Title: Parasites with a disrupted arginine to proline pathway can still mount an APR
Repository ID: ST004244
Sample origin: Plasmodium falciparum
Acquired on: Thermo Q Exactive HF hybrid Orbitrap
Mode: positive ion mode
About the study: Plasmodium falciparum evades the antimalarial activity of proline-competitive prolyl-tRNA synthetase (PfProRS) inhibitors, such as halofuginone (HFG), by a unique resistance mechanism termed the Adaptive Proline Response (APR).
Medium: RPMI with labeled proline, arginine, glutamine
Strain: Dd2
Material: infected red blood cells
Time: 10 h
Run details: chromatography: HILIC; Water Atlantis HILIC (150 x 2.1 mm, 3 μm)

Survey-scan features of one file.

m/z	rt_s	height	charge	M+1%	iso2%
158.027	645	2.2e6	-	-	-
112.112	645	2.0e6	1	8	-
141.000	645	7.8e5	-	-	-
118.086	645	1.5e6	-	-	-
84.960	645	7.6e5	-	-	-
124.087	645	6.4e5	-	-	-
72.081	645	1.2e6	-	-	-
118.065	645	6.2e5	-	-	-
160.181	645	5.8e5	-	-	-
144.982	645	4.8e5	-	-	-
74.096	646	2.1e6	-	-	-
118.086	646	1.6e6	-	-	-
199.188	646	7.4e5	1	6	-
124.087	646	7.3e5	-	-	-
141.000	646	7.4e5	-	-	-
100.075	647	3.1e6	-	-	-
125.986	647	1.9e6	-	-	-
158.027	647	2.3e6	-	-	-
216.085	647	1.2e6	-	-	-
141.000	647	7.3e5	-	-	-
147.162	648	1.4e6	-	-	-
196.169	648	3.3e6	-	-	-
125.986	648	1.8e6	-	-	-
130.159	648	8.2e5	-	-	-
158.027	649	2.4e6	-	-	-
216.085	649	1.3e6	-	-	-
231.116	649	6.7e5	-	-	-
118.065	649	6.2e5	-	-	-
163.133	649	4.0e5	-	-	-
125.986	650	1.8e6	-	-	-
172.133	650	8.5e5	-	-	-
196.169	650	3.0e6	-	-	-
112.112	650	1.6e6	-	-	-
147.162	650	1.1e6	-	-	-
144.982	650	4.7e5	-	-	-
102.128	650	6.5e5	-	-	-
163.133	650	4.2e5	-	-	-
72.081	650	8.7e5	-	-	-
125.986	651	1.9e6	-	-	-
72.081	651	8.6e5	-	-	-
100.075	652	2.8e6	-	-	-
141.000	652	6.9e5	-	-	-
199.189	652	5.3e5	-	-	-
144.982	652	4.6e5	-	-	-
118.065	652	6.2e5	-	-	-
214.093	653	4.6e5	1	20	-
141.000	653	7.4e5	-	-	-
158.027	654	2.0e6	-	-	-
74.096	654	2.0e6	-	-	-
141.000	654	7.5e5	-	-	-
118.086	654	1.3e6	-	-	-
172.133	654	8.8e5	-	-	-
130.159	654	8.3e5	-	-	-
118.065	654	6.6e5	-	-	-
124.087	654	6.5e5	-	-	-
102.128	654	6.5e5	-	-	-
196.169	655	3.3e6	-	-	-
100.075	655	3.0e6	-	-	-
125.986	655	1.9e6	-	-	-
167.013	655	8.4e5	-	-	-
84.960	656	7.4e5	-	-	-
146.161	656	4.7e5	-	-	-
118.086	656	1.5e6	-	-	-
197.173	656	4.6e5	-	-	-
144.982	657	4.8e5	-	-	-
100.075	657	3.0e6	-	-	-
74.096	657	1.9e6	-	-	-
141.000	657	8.5e5	-	-	-
158.027	657	2.4e6	-	-	-
141.000	658	7.9e5	-	-	-
147.162	658	8.8e5	-	-	-
72.081	658	7.0e5	-	-	-
102.128	658	6.1e5	-	-	-
125.986	659	1.7e6	-	-	-
118.086	659	1.3e6	-	-	-
214.093	659	4.7e5	-	-	-
118.065	659	6.3e5	-	-	-
72.081	660	7.3e5	-	-	-
216.085	661	1.2e6	-	-	-
141.000	661	7.1e5	-	-	-
129.139	661	4.0e6	-	-	-
246.181	661	7.1e5	1	13	-
74.096	661	1.9e6	-	-	-
118.086	661	1.4e6	-	-	-
100.075	662	3.0e6	-	-	-
102.128	662	6.5e5	-	-	-
144.982	662	4.9e5	-	-	-
163.133	662	4.3e5	-	-	-
118.065	662	5.8e5	-	-	-
74.096	662	1.6e6	-	-	-
125.986	662	1.8e6	-	-	-
216.085	663	1.2e6	-	-	-
118.065	663	6.0e5	-	-	-
112.112	664	1.1e6	-	-	-
129.139	664	4.0e6	-	-	-
118.086	664	1.4e6	-	-	-
147.162	664	9.0e5	-	-	-
167.013	664	7.7e5	-	-	-
124.087	664	6.1e5	-	-	-
100.075	664	2.8e6	-	-	-
125.986	664	1.9e6	-	-	-
72.081	664	6.5e5	-	-	-
199.188	664	6.3e5	-	-	-
84.960	664	6.3e5	-	-	-
146.162	664	4.3e5	-	-	-
147.162	665	9.7e5	-	-	-
141.000	665	8.0e5	-	-	-
158.027	666	2.3e6	-	-	-
231.116	666	7.4e5	-	-	-
196.169	666	3.1e6	-	-	-
216.085	666	1.1e6	-	-	-
130.159	666	8.4e5	-	-	-
84.960	666	7.3e5	-	-	-
118.086	666	1.4e6	-	-	-
172.133	666	9.6e5	-	-	-
72.081	666	7.6e5	-	-	-
102.128	666	6.7e5	-	-	-
100.075	666	3.1e6	-	-	-
141.000	666	7.3e5	-	-	-
72.081	667	5.7e5	-	-	-
118.065	667	6.6e5	-	-	-
100.075	668	3.0e6	-	-	-
172.133	668	9.5e5	-	-	-
141.000	668	8.4e5	-	-	-
199.188	668	6.4e5	-	-	-
163.133	668	4.9e5	-	-	-
197.173	668	4.7e5	-	-	-
158.027	668	2.5e6	-	-	-
147.162	668	7.9e5	-	-	-
84.960	668	6.9e5	-	-	-
144.982	668	4.4e5	-	-	-
216.085	669	1.4e6	-	-	-
141.000	669	8.3e5	-	-	-
72.081	669	7.4e5	-	-	-
243.143	669	6.5e5	-	-	-
196.169	669	3.3e6	-	-	-
100.075	669	3.0e6	-	-	-
167.013	669	7.3e5	-	-	-
124.087	670	6.6e5	-	-	-
199.188	670	6.0e5	-	-	-
216.085	670	1.2e6	-	-	-
158.027	670	2.1e6	-	-	-
242.641	671	2.6e6	1	4	-
84.960	671	7.0e5	-	-	-
100.075	671	3.0e6	-	-	-
125.986	671	1.8e6	-	-	-
118.086	671	1.5e6	-	-	-
112.112	671	1.2e6	-	-	-
147.162	671	9.2e5	-	-	-
112.112	673	1.1e6	-	-	-
72.081	673	6.9e5	-	-	-
84.960	673	6.7e5	-	-	-
144.982	673	4.0e5	1	5	-
163.133	673	4.5e5	-	-	-
100.075	674	3.0e6	-	-	-
124.087	674	6.0e5	-	-	-
196.169	674	3.1e6	-	-	-
118.065	674	6.0e5	-	-	-
184.073	674	5.4e5	-	-	-
167.013	675	6.3e5	-	-	-
158.027	675	2.2e6	-	-	-
141.000	675	7.8e5	-	-	-
125.986	675	1.8e6	-	-	-
118.086	675	1.4e6	-	-	-
112.112	675	1.1e6	-	-	-
172.133	675	9.3e5	-	-	-
130.159	675	7.7e5	-	-	-
167.013	675	7.0e5	-	-	-
196.169	676	3.0e6	-	-	-
118.065	676	6.1e5	-	-	-
124.087	676	6.1e5	-	-	-
129.102	676	3.4e6	-	-	-
74.096	677	1.9e6	-	-	-
141.000	677	7.4e5	-	-	-
74.096	678	1.8e6	-	-	-
102.128	678	5.9e5	-	-	-
158.027	678	2.5e6	-	-	-
216.085	678	1.4e6	-	-	-
196.169	679	3.1e6	1	1	-
118.086	679	1.3e6	-	-	-
84.960	679	7.1e5	-	-	-
100.075	680	2.9e6	-	-	-
158.027	680	1.8e6	-	-	-
118.065	680	6.2e5	-	-	-
118.086	680	1.3e6	-	-	-
206.055	680	1.2e6	-	-	-
112.112	680	9.7e5	-	-	-
147.162	681	7.3e5	-	-	-
129.139	681	3.5e6	-	-	-
196.169	681	3.2e6	-	-	-
118.086	681	1.3e6	-	-	-
112.112	681	1.0e6	-	-	-
189.159	681	1.2e6	-	-	-
216.085	682	1.2e6	-	-	-
141.000	682	7.6e5	-	-	-
206.055	682	3.0e6	-	-	-
130.159	683	7.4e5	-	-	-
102.128	683	6.2e5	-	-	-
163.133	683	4.6e5	-	-	-
184.068	683	4.1e5	-	-	-
184.069	683	5.0e5	-	-	-
129.139	683	3.1e6	-	-	-
196.169	683	3.1e6	-	-	-
74.096	683	1.7e6	-	-	-
118.086	683	1.3e6	-	-	-
147.162	683	8.3e5	-	-	-
184.068	683	5.5e5	-	-	-
172.133	684	9.3e5	-	-	-
158.027	684	2.3e6	-	-	-
216.085	684	1.3e6	-	-	-
190.163	684	1.2e6	-	-	-
118.065	684	6.3e5	-	-	-
129.139	685	3.3e6	-	-	-
167.013	685	7.2e5	-	-	-
124.087	685	5.5e5	-	-	-
125.986	686	1.7e6	-	-	-
130.159	686	7.4e5	-	-	-
102.128	686	5.4e5	-	-	-
129.102	686	1.1e6	-	-	-
196.169	686	3.1e6	-	-	-
367.138	686	1.7e6	1	14	3
112.112	686	9.0e5	-	-	-
72.081	686	6.1e5	-	-	-
389.120	686	5.4e5	-	-	-
130.159	687	6.5e5	-	-	-
141.000	687	7.5e5	-	-	-
100.075	688	2.9e6	-	-	-
74.096	688	1.6e6	-	-	-
186.077	688	6.5e5	-	-	-
118.086	688	1.4e6	-	-	-
172.133	688	1.0e6	-	-	-
112.112	688	9.0e5	-	-	-
72.081	688	6.2e5	-	-	-
141.138	689	4.1e5	-	-	-
185.077	689	3.7e6	-	-	-
190.163	689	1.2e6	-	-	-
141.000	689	8.6e5	-	-	-
118.065	689	6.4e5	-	-	-
158.027	690	2.2e6	-	-	-
216.085	690	1.5e6	-	-	-
199.188	690	6.1e5	-	-	-
100.075	690	2.9e6	-	-	-
124.087	690	5.8e5	-	-	-
214.093	690	4.2e5	-	-	-
231.116	690	8.0e5	-	-	-
74.096	691	1.6e6	-	-	-
72.081	691	6.4e5	-	-	-
102.128	691	5.8e5	-	-	-
158.027	691	2.4e6	-	-	-
185.076	691	3.1e6	-	-	-
72.081	692	5.8e5	-	-	-
179.128	692	6.7e5	-	-	-
102.128	692	5.4e5	-	-	-
197.173	692	4.5e5	1	9	16
118.086	693	1.3e6	-	-	-
112.112	693	1.1e6	-	-	-
102.128	693	6.5e5	-	-	-
184.077	693	4.6e5	-	-	-
125.986	693	1.7e6	-	-	-
147.162	693	7.7e5	-	-	-
129.139	693	3.2e6	-	-	-
196.169	693	3.2e6	-	-	-
74.096	693	1.6e6	-	-	-
130.159	693	7.5e5	-	-	-
179.128	694	2.8e6	1	2	-
158.027	694	2.6e6	-	-	-
206.055	695	2.0e6	-	-	-
124.087	695	5.8e5	-	-	-
129.139	696	3.1e6	-	-	-
74.096	696	1.6e6	-	-	-
118.086	696	1.3e6	-	-	-
172.133	696	1.0e6	-	-	-
130.159	696	7.5e5	-	-	-
72.081	696	5.7e5	-	-	-
125.986	696	1.7e6	-	-	-
179.630	696	1.5e6	-	-	-
112.112	696	1.0e6	-	-	-
147.162	696	7.8e5	-	-	-
141.000	697	8.6e5	-	-	-
357.249	697	3.7e6	1	19	-
118.086	697	1.3e6	-	-	-
118.065	697	6.3e5	-	-	-
100.075	698	2.9e6	-	-	-
74.096	698	1.5e6	-	-	-
130.159	698	8.2e5	-	-	-
141.000	699	7.7e5	-	-	-
102.128	699	5.5e5	-	-	-
489.114	700	1.5e6	1	15	4
118.065	700	6.3e5	1	14	-
118.065	700	6.6e5	1	14	-
112.112	701	9.0e5	-	-	-
141.000	701	7.4e5	-	-	-
167.013	701	5.2e5	-	-	-
100.076	701	2.8e6	-	-	-
74.096	701	1.8e6	-	-	-
118.086	701	1.3e6	-	-	-
130.159	701	8.3e5	-	-	-
72.081	701	6.7e5	-	-	-
189.160	701	6.1e5	-	-	-
124.087	701	6.1e5	-	-	-
102.128	701	5.8e5	-	-	-
125.986	702	1.6e6	-	-	-
206.055	702	1.1e6	-	-	-
118.086	703	1.3e6	-	-	-
84.960	703	7.1e5	-	-	-
141.000	703	6.9e5	-	-	-
147.169	704	3.1e6	-	-	-
158.027	704	2.4e6	-	-	-
74.096	704	1.5e6	-	-	-
129.139	705	2.7e6	-	-	-
72.081	705	5.4e5	-	-	-
163.133	705	4.4e5	-	-	-
214.093	706	4.4e5	-	-	-
112.112	706	8.5e5	-	-	-
118.065	706	6.0e5	-	-	-
100.075	706	2.9e6	-	-	-
74.096	706	1.5e6	-	-	-
118.086	706	1.4e6	-	-	-
72.081	706	5.1e5	-	-	-
158.027	706	2.5e6	-	-	-
216.085	706	1.4e6	-	-	-
141.000	706	9.1e5	-	-	-
100.075	707	2.9e6	-	-	-
118.065	707	5.8e5	-	-	-
196.169	708	3.1e6	-	-	-
158.027	708	2.3e6	-	-	-
185.128	708	4.6e5	-	-	-
172.133	709	9.5e5	-	-	-
102.128	709	5.3e5	-	-	-
129.139	709	2.9e6	-	-	-
118.086	709	1.3e6	-	-	-
130.159	709	7.6e5	-	-	-
199.188	709	5.7e5	1	5	-
72.081	709	5.5e5	-	-	-
124.087	709	5.3e5	-	-	-
185.128	709	6.9e5	-	-	-
125.986	710	1.5e6	-	-	-
172.133	711	8.9e5	-	-	-
185.077	711	7.4e5	-	-	-
196.169	711	3.1e6	-	-	-
130.159	711	7.5e5	-	-	-
129.139	712	2.8e6	-	-	-
118.086	712	1.3e6	-	-	-
172.133	712	1.0e6	-	-	-
112.112	712	8.7e5	-	-	-
369.249	712	8.1e5	-	-	-
167.013	712	5.5e5	-	-	-
185.128	712	1.8e6	2	22	-
74.096	712	1.7e6	-	-	-
84.960	712	6.5e5	-	-	-
158.027	713	2.2e6	-	-	-
216.085	713	1.4e6	-	-	-
141.000	713	8.3e5	-	-	-
100.075	713	2.8e6	-	-	-
196.169	713	2.9e6	-	-	-
125.986	713	1.6e6	-	-	-
124.087	714	5.2e5	-	-	-
112.112	714	7.7e5	-	-	-
130.159	714	7.6e5	-	-	-
147.162	714	6.3e5	-	-	-
72.081	714	5.3e5	-	-	-
118.086	714	1.2e6	-	-	-
199.189	715	4.6e5	-	-	-
129.139	715	2.7e6	-	-	-
118.065	715	6.0e5	-	-	-
100.075	715	2.8e6	-	-	-
125.986	715	1.6e6	-	-	-
102.128	715	5.8e5	-	-	-
124.087	715	4.8e5	-	-	-
185.128	716	8.8e5	2	18	-
125.986	716	1.6e6	-	-	-
187.225	716	1.3e6	-	-	-
118.086	717	1.3e6	-	-	-
172.133	717	8.9e5	-	-	-
72.081	717	5.2e5	-	-	-
163.133	717	4.6e5	-	-	-
112.112	717	7.9e5	-	-	-
185.077	717	5.1e5	-	-	-
100.076	717	2.8e6	-	-	-
196.170	718	3.2e6	1	13	-
141.000	718	9.0e5	-	-	-
84.960	718	6.8e5	-	-	-
473.119	718	5.5e5	1	16	3
124.087	718	5.4e5	-	-	-
158.027	718	2.6e6	-	-	-
216.085	718	1.6e6	-	-	-
100.075	719	2.9e6	-	-	-
102.128	719	5.3e5	-	-	-
185.077	719	4.2e5	-	-	-
216.085	720	1.5e6	-	-	-
125.986	720	1.7e6	-	-	-
74.096	720	1.6e6	1	6	-
130.159	720	8.0e5	-	-	-
118.086	720	1.4e6	-	-	-
147.162	720	7.1e5	-	-	-
167.013	720	6.7e5	-	-	-
163.133	720	4.7e5	-	-	-
130.159	721	7.6e5	-	-	-
124.087	721	5.6e5	-	-	-
100.075	721	2.9e6	-	-	-
